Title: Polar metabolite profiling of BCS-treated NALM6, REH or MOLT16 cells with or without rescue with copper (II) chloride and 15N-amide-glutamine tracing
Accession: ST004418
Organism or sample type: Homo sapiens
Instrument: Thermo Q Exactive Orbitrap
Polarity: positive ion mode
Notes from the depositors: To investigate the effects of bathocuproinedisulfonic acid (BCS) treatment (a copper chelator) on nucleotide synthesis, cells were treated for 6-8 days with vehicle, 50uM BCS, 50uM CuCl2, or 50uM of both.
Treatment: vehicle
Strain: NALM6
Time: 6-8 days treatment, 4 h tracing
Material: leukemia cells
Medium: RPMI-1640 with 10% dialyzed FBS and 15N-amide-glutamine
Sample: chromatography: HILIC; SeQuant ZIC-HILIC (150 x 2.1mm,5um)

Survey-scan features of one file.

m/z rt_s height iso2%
383.021 759 2.7e5 -
400.087 759 2.6e5 -
344.047 759 1.8e5 -
405.043 759 9.0e4 -
362.070 759 7.0e4 -
370.075 759 6.8e4 -
382.077 759 6.1e4 -
228.195 762 5.6e5 -
262.050 762 5.0e5 -
269.099 762 5.0e5 -
420.331 762 3.1e5 -
361.038 762 3.0e5 -
329.070 762 2.8e5 -
399.249 762 2.4e5 -
617.945 762 1.5e5 -
618.195 762 1.4e5 -
706.078 762 1.3e5 -
285.093 762 1.2e5 -
705.936 762 1.2e5 -
706.364 762 1.1e5 -
617.819 762 1.1e5 -
706.650 762 1.0e5 -
460.203 762 9.7e4 -
680.474 762 9.4e4 -
380.166 762 8.5e4 -
377.165 762 7.4e4 -
375.052 762 6.5e4 -
663.452 762 6.5e4 -
189.160 764 3.9e5 -
359.057 764 2.5e5 -
239.139 764 2.2e5 -
259.938 764 1.2e5 -
118.079 764 1.1e5 -
206.055 764 1.1e5 -
302.242 764 1.0e5 -
823.594 764 8.9e4 -
232.042 764 8.1e4 -
823.760 764 7.2e4 -
230.027 766 4.7e5 -
171.113 766 4.5e5 -
